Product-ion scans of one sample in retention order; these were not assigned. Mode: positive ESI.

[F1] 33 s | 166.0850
84.963:205 102.964:69 120.081:999 120.981:45 121.082:36 124.088:81 125.990:62 131.046:47 138.947:36 143.995:76 149.061:33 162.006:76 166.088:284

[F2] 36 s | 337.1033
98.975:63 123.095:42 134.079:44 158.061:48 175.136:68 184.074:40 198.062:48 202.076:63 203.031:42 207.130:55 217.077:48 256.010:55 258.885:78 278.041:49 319.176:46 328.904:51 331.222:137 337.102:999

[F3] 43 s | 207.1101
102.003:65 102.971:77 121.026:105 125.987:55 127.036:92 143.998:252 146.059:55 149.093:74 150.094:105 154.038:92 155.970:52 162.055:188 184.964:71 189.993:58 190.085:77 193.047:98 207.107:999

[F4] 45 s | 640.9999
293.891:197 309.955:176 341.233:183 371.978:225 395.798:176 410.184:176 417.965:246 421.999:246 424.852:169 436.051:197 477.920:197 518.012:394 531.794:176 538.064:274 602.030:478 603.054:281 630.038:239 641.009:999

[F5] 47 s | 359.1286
83.087:999 84.089:54 144.993:33 180.068:148 189.968:32 198.077:101 255.953:36 277.047:34 293.034:42 345.748:36

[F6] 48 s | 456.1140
135.938:191 152.960:156 153.944:133 170.973:481 171.955:240 174.968:177 186.943:223 188.983:628 189.969:185 204.967:119 206.993:122 268.937:275 269.940:127 284.893:171 351.021:382 366.988:116 433.096:999 434.100:246

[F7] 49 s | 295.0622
83.088:113 130.065:69 133.102:84 171.965:94 193.003:84 201.080:72 218.021:89 236.012:217 254.036:136 255.976:84 272.047:999 273.048:116 274.044:81 277.041:74 278.060:69 290.056:328 290.342:69 295.064:387

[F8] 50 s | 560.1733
83.087:87 122.094:403 197.092:66 202.050:999 203.053:81 204.047:62 220.059:305 221.064:62 301.157:52 314.033:36 351.022:31 381.111:318 382.116:62 383.111:52 387.115:40 433.094:40

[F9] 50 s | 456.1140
83.087:190 135.937:87 152.963:106 170.974:534 171.957:190 186.949:106 188.983:700 189.972:135 204.954:87 268.938:365 272.042:172 286.947:164 307.930:87 314.064:92 351.014:539 366.990:85 433.101:999 435.133:108

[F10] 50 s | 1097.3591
197.093:49 202.049:865 203.053:113 220.060:183 301.156:46 381.111:999 382.112:120 383.110:94 560.174:752 561.178:143 562.174:136 646.690:32 739.235:221 740.244:62 741.238:61

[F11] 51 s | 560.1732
83.088:50 119.974:33 122.094:255 123.099:38 140.101:37 202.049:999 203.054:80 204.044:31 220.061:320 301.154:43 346.073:45 347.074:34 351.014:35 369.036:37 381.112:343 382.114:66 383.109:65 433.094:46

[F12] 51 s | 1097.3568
122.094:52 202.051:999 203.052:54 204.050:35 220.059:169 381.111:645 382.114:85 383.107:42 560.174:692 561.177:220 562.170:108 739.243:210 740.250:64 741.231:54

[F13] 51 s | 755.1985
100.114:251 152.962:155 170.973:175 171.960:113 188.985:229 224.033:117 232.919:97 250.928:141 268.942:225 350.032:106 351.019:235 433.090:233 512.061:132 514.189:126 576.129:132 594.152:999 595.158:242 596.154:128

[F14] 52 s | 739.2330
83.088:73 122.095:169 202.050:999 203.053:47 204.047:94 220.057:181 221.060:75 301.163:62 333.923:74 346.080:65 381.034:65 381.108:548 382.105:106 429.999:58 468.139:75 498.084:71 561.174:51 571.557:60

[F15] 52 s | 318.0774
152.015:127 170.025:137 171.959:143 172.042:110 186.944:96 209.032:98 218.017:210 236.023:262 254.037:156 272.048:771 290.057:274 293.027:212 295.060:999 311.003:102 311.034:278 313.027:106 313.062:285 314.066:218

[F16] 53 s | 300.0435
135.939:116 152.967:54 153.946:68 171.957:82 177.933:66 216.957:65 217.955:62 218.012:65 236.019:50 254.033:425 272.046:999 274.049:75 277.051:93 279.078:68 290.057:631 291.055:49 295.028:49 295.060:496

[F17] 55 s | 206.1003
118.065:88 130.068:50 132.083:30 142.073:49 144.027:48 144.077:85 146.059:536 147.062:70 159.092:50 162.031:35 188.070:999 189.072:200 190.073:33

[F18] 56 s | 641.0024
145.051:315 204.016:424 279.042:342 316.025:342 318.955:342 367.044:397 378.295:383 394.127:465 398.023:315 437.972:575 444.201:438 481.043:329 502.700:370 542.967:329 582.024:575 603.021:356 623.020:410 641.008:999

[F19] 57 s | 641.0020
256.093:302 265.938:302 273.105:315 321.085:342 353.105:315 374.235:315 404.979:315 440.945:302 480.043:302 516.122:408 523.006:315 546.137:329 576.851:355 582.017:500 602.021:697 615.768:315 629.955:447 641.007:999

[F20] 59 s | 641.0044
273.934:194 285.966:148 291.922:188 331.098:181 354.337:161 376.006:148 376.966:181 379.035:221 419.902:161 476.536:168 486.016:215 488.510:174 548.018:228 574.467:174 602.020:409 603.028:282 637.254:215 641.009:999

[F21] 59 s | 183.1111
83.087:98 97.969:146 100.942:72 113.963:289 125.003:86 125.045:69 131.975:95 141.957:203 143.995:158 150.987:81 152.088:89 155.967:86 156.143:101 159.968:739 160.968:89 177.977:134 180.108:86 183.111:999

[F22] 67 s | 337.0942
99.991:999 123.078:465 167.069:418 184.902:488 204.892:395 213.227:651 215.028:418 221.013:418 230.019:534 248.121:860 266.951:953 277.025:604 279.009:534 294.943:395 311.187:488 312.856:581 330.923:697 331.208:906

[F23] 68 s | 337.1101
130.999:552 146.158:638 155.037:446 162.992:361 171.940:425 177.015:680 233.064:531 237.153:701 267.058:999 301.880:361 311.252:574 335.128:659

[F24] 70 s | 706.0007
84.960:70 339.009:64 351.955:67 444.913:97 456.850:67 468.131:100 512.881:64 578.978:91 602.008:104 603.025:107 606.831:79 622.044:88 625.365:64 630.281:67 644.005:999 644.829:76 645.006:262 705.996:174

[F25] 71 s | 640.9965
185.018:229 306.366:229 318.009:248 334.942:215 371.930:176 373.825:209 393.899:183 432.992:209 479.222:196 503.789:183 540.030:183 554.814:229 574.291:222 601.936:176 602.023:999 616.969:229 622.041:222 640.995:405

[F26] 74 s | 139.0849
78.982:82 95.050:148 98.958:59 111.074:71 112.099:42 116.012:78 116.999:73 121.028:94 122.060:59 134.976:49 139.086:999

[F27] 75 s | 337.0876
141.137:567 186.969:621 194.078:567 196.945:675 197.014:513 198.006:729 203.103:540 208.973:756 241.200:918 248.036:702 282.027:513 290.994:783 311.122:756 312.918:594 319.272:567 327.065:810 332.224:675 335.115:999

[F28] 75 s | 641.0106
165.032:172 259.120:219 274.931:211 311.942:180 337.208:211 360.016:172 373.236:180 393.964:219 413.981:242 414.784:211 461.738:250 477.002:203 484.067:172 492.519:226 498.975:219 593.550:226 602.010:398 641.008:999

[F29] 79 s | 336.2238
100.078:386 142.067:316 203.065:403 206.111:806 211.969:333 232.010:351 250.932:316 251.121:386 258.112:351 279.139:316 292.347:526 293.949:351 295.927:421 311.035:421 318.223:316 330.886:421 331.216:999 331.909:333

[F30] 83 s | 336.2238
108.053:63 123.115:87 172.139:84 190.958:68 192.038:76 201.042:60 202.983:63 206.116:482 206.977:60 207.123:65 213.033:63 229.157:71 237.020:60 244.964:73 319.201:63 329.073:82 331.227:95 336.227:999

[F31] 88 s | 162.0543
116.051:69 128.947:74 129.021:54 133.063:54 134.060:51 136.967:61 139.983:115 144.051:125 151.032:87 162.053:999

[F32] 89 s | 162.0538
116.050:81 117.056:30 120.053:36 133.056:63 134.059:116 140.013:31 144.042:114 162.055:999

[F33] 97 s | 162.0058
95.040:212 98.030:412 98.978:237 103.030:262 105.020:624 114.973:437 116.001:375 116.043:300 126.978:275 134.060:999 136.068:350 138.000:562 162.008:250

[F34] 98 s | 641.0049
224.025:465 270.015:366 270.911:228 281.915:257 282.003:247 292.007:307 332.101:297 377.322:287 468.458:336 471.708:346 516.444:336 565.966:237 579.937:277 583.009:326 602.022:643 603.023:356 610.877:267 641.013:999

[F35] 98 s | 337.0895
89.062:516 127.062:419 162.050:306 200.886:500 202.013:371 206.111:999 227.079:322 236.033:403 254.250:322 272.013:516 279.171:371 280.893:419 283.035:387 305.103:403 309.035:419 309.686:516 326.901:338 331.231:661

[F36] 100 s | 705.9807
85.964:80 112.991:140 158.997:83 210.925:89 262.955:74 282.881:77 297.920:83 398.012:95 403.374:74 447.957:71 455.080:77 463.542:86 510.494:71 591.005:98 609.815:74 644.013:999 645.006:143 705.982:268

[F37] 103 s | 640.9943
186.958:279 225.948:302 254.926:395 326.948:290 331.961:337 365.885:383 372.910:302 375.951:290 384.773:267 391.815:267 452.419:302 455.999:349 474.919:325 480.861:279 497.333:290 512.987:372 575.265:279 602.019:999

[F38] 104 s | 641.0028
289.942:336 310.941:258 314.858:265 352.918:226 404.037:219 450.315:226 476.001:219 480.154:219 483.436:258 504.363:226 509.391:258 564.312:234 602.013:297 617.830:226 622.145:242 631.013:250 637.967:359 640.998:999

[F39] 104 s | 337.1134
117.042:590 145.100:749 147.080:817 184.943:681 185.093:999 197.964:477 206.111:545 222.898:522 229.931:454 268.937:545 271.132:567 273.020:567 273.095:567 292.942:613 298.032:636 306.971:477 314.212:477 331.203:545

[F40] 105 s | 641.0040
326.953:104 393.377:108 398.959:144 460.974:124 491.941:116 501.916:124 502.883:100 502.957:100 506.187:100 523.915:120 538.016:180 550.171:136 570.029:108 582.015:148 595.204:100 602.021:461 620.979:104 641.000:999

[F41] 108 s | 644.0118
202.889:19 247.945:25 264.072:23 331.179:24 357.798:17 394.953:20 407.127:19 452.693:23 470.869:19 522.000:20 524.095:17 580.613:22 602.018:24 618.263:20 622.041:19 639.916:20 641.000:145 644.012:999

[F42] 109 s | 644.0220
329.134:134 391.041:124 393.984:147 403.440:124 459.395:129 467.555:221 487.938:134 495.488:138 497.690:143 529.184:129 539.412:161 556.468:138 602.017:244 603.016:184 641.007:999 641.230:207 641.504:230 641.998:129

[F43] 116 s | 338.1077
105.000:571 114.090:446 116.074:928 143.088:339 159.111:696 165.079:500 206.114:999 207.122:500 213.265:571 219.053:357 221.073:428 274.842:357 296.938:446 319.199:678 322.068:339 330.918:339 336.035:571 336.222:768

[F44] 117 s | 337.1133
162.988:333 174.104:365 178.089:444 188.170:317 206.118:999 214.914:460 224.047:365 235.122:333 242.188:365 275.021:333 288.166:317 313.200:412 318.107:508 319.098:460 319.213:714 326.904:444 331.213:920 335.216:365

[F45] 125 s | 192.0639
95.060:58 105.976:67 117.052:40 128.050:175 132.042:44 135.014:38 135.045:160 139.982:40 146.061:999 147.065:55 147.094:40 151.032:36 160.094:67 161.994:64 167.979:47 181.045:73 182.039:100 192.064:701

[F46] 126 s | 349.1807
127.123:74 146.982:62 181.940:69 188.958:67 256.031:79 263.081:50 266.978:62 267.980:62 268.913:52 269.706:77 275.824:62 282.909:55 296.895:52 300.081:62 327.917:59 332.056:69 344.213:107 349.179:999

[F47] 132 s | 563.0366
156.015:43 167.081:37 227.051:35 263.079:44 268.944:49 271.034:100 293.013:999 294.018:103 294.998:53 352.102:47 386.093:45 394.030:56 417.707:40 468.961:44 486.949:33 487.424:44 505.805:67 509.045:41

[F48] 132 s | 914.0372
292.894:60 293.012:999 293.978:66 294.015:128 295.009:159 311.018:83 314.998:130 363.005:66 382.821:62 407.015:60 518.013:70 520.005:66 581.658:70 615.405:66 644.000:145 773.976:64 785.125:72 800.652:81

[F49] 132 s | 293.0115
81.037:58 101.110:63 125.119:53 141.021:55 148.985:55 149.013:90 156.007:47 166.055:47 173.070:63 222.045:55 224.932:69 248.073:79 250.878:42 276.074:61 293.010:999

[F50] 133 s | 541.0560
115.126:38 116.029:42 156.009:405 185.989:34 267.149:53 270.988:61 271.029:999 272.030:183 273.025:75 281.077:39 293.022:42 363.008:67 377.849:36 395.865:38 462.034:38 474.537:44 507.032:38 527.896:40

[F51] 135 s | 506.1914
136.082:235 147.065:161 160.072:137 252.093:134 254.118:396 269.124:245 271.035:107 300.032:124 315.136:999 315.901:117 316.132:292 352.958:117 432.091:114 433.186:312 461.195:131 478.192:429 479.189:111 489.170:144

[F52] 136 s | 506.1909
118.955:91 134.060:86 136.075:155 146.055:83 252.102:79 254.118:226 269.129:234 270.129:175 288.903:64 315.130:999 316.137:140 335.851:64 433.176:103 461.182:83 478.193:239 479.200:96 489.169:131 506.194:684

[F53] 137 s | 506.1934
118.066:145 119.077:117 237.090:151 252.104:95 258.059:86 269.127:345 286.110:99 315.131:962 316.133:203 387.161:97 455.107:86 461.154:91 462.170:140 478.154:91 478.195:229 479.204:112 489.156:95 506.192:999

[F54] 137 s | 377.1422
91.041:70 137.061:58 149.058:62 172.087:132 183.088:46 199.055:45 209.077:81 216.075:163 220.907:82 243.086:295 273.073:45 278.098:51 295.917:46 309.151:57 317.163:55 320.889:48 336.231:55 377.146:999

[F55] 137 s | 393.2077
200.131:58 216.087:153 217.087:55 240.087:186 243.126:70 249.081:67 267.048:52 274.093:52 285.103:72 300.101:81 301.106:60 302.142:50 303.178:55 305.096:60 327.051:58 336.388:70 348.360:70 393.205:999

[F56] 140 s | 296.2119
83.088:92 98.096:82 105.033:112 131.000:68 137.052:106 140.115:106 158.925:106 171.158:89 186.118:75 229.069:99 237.015:89 238.078:89 249.164:99 255.033:72 257.248:78 264.992:99 279.973:95 296.214:999

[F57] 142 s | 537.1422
149.058:53 187.005:91 205.015:259 223.026:794 224.028:75 227.023:42 241.037:999 242.034:114 259.046:107 371.079:650 372.082:114 373.081:38 389.089:634 390.089:149 391.098:33

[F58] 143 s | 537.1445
187.007:78 205.016:310 206.024:34 223.026:626 224.030:54 241.036:760 242.038:88 259.047:126 288.049:33 371.079:822 372.078:151 373.076:37 389.090:999 390.092:163 391.088:36 407.102:34

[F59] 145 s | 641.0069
205.962:358 212.966:284 226.149:358 231.129:284 266.035:337 270.936:294 316.087:284 340.880:347 437.043:326 447.129:284 454.006:337 477.986:358 540.690:305 552.921:284 554.408:326 601.973:358 602.032:452 641.004:999

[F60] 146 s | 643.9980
105.037:61 174.114:48 186.961:51 212.139:44 247.938:71 310.008:49 388.907:44 435.005:54 460.912:48 470.977:44 563.269:46 602.021:135 603.200:46 637.966:67 641.014:120 641.509:93 642.218:72 644.007:999

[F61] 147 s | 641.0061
265.123:237 288.935:331 300.921:208 307.014:208 311.950:237 326.961:201 377.109:244 484.785:251 488.564:208 544.614:223 562.014:266 564.903:201 593.899:201 602.015:259 603.030:359 617.105:259 622.043:331 641.007:999

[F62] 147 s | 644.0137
211.898:62 253.044:80 310.995:73 345.184:73 358.011:62 379.203:71 385.983:65 435.992:73 470.336:73 484.507:71 495.231:91 496.709:69 521.210:82 602.008:218 622.006:71 640.961:91 641.006:185 644.011:999

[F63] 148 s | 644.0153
167.017:53 207.948:42 228.031:40 268.912:47 289.009:42 353.428:44 396.825:40 408.211:40 497.396:42 503.165:52 535.957:43 562.751:43 582.019:67 586.802:40 602.028:247 605.129:52 641.005:141 644.015:999

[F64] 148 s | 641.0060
223.039:476 245.935:309 279.010:416 281.156:309 327.029:345 377.065:392 389.842:416 459.985:297 473.258:333 535.049:333 542.882:452 550.093:392 556.964:297 576.301:297 600.694:357 601.150:309 601.978:297 602.025:999

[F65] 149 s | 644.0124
146.075:62 183.152:45 212.909:52 274.895:45 305.994:45 338.999:49 408.922:47 458.016:51 491.091:63 538.014:54 582.012:49 598.103:47 602.023:134 603.024:92 641.003:172 641.318:56 642.001:49 644.011:999

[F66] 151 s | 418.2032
123.044:347 141.064:67 149.028:69 187.019:78 229.154:94 236.127:999 237.130:103 238.133:63 253.153:833 254.162:99 268.906:58 271.992:65 293.853:69 303.933:74 379.121:58 397.978:83 416.162:60 418.200:195

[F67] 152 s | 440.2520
147.003:54 147.042:154 188.038:44 206.117:549 207.118:170 223.144:71 238.095:62 277.199:97 294.214:471 296.219:44 300.155:49 379.448:62 391.987:60 395.095:48 402.194:52 405.666:48 415.133:54 440.250:999

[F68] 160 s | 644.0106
167.032:50 245.936:79 298.009:45 310.998:43 369.019:43 385.997:46 399.143:50 429.123:55 475.188:58 480.093:55 498.451:46 531.414:43 533.589:51 602.027:154 640.017:55 640.993:226 641.510:146 644.012:999

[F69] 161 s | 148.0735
91.054:65 105.034:120 118.028:84 121.030:48 124.013:81 130.065:110 134.030:77 148.076:999

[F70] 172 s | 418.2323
134.098:47 147.089:71 193.096:146 194.076:49 227.133:68 229.776:43 248.861:56 266.019:49 274.145:43 285.307:66 293.151:231 294.156:528 295.167:59 377.026:68 387.245:47 388.236:44 416.227:49 418.230:999

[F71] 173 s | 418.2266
118.056:33 136.076:50 149.105:49 193.094:63 201.131:30 218.018:62 235.956:34 275.138:35 284.920:36 293.141:45 294.110:34 294.156:371 335.189:34 339.117:34 377.995:43 408.484:34 416.208:63 418.231:999

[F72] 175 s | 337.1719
126.982:212 131.000:141 137.078:152 146.061:185 160.919:141 164.072:652 174.016:152 182.081:999 183.081:141 233.250:152 247.007:157 251.032:239 261.075:141 294.046:141 303.735:163 306.665:141 312.895:179 313.053:190

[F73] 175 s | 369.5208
96.089:428 147.081:414 194.064:371 210.904:485 221.936:457 230.973:400 245.040:699 254.931:628 259.240:485 288.702:428 299.005:457 299.982:471 307.986:385 313.057:428 317.996:614 349.013:799 358.007:642 360.009:999

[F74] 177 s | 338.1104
89.059:221 123.042:221 136.919:211 161.012:231 163.115:336 165.064:221 170.051:231 177.115:327 237.133:288 246.002:317 252.064:240 262.058:221 294.003:317 308.105:384 313.201:355 319.198:221 331.218:384 338.108:999

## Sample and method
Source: Homo sapiens
MS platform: impact
Study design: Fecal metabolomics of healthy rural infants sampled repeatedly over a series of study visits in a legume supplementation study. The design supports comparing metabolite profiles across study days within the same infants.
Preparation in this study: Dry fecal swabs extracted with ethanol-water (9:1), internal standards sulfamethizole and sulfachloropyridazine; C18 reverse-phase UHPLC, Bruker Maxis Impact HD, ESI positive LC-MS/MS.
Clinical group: healthy
Time: day 18
Method: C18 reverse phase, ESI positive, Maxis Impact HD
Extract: ethanol-water (9:1)
Material: feces
Dataset: Malawi Legume Study
MassIVE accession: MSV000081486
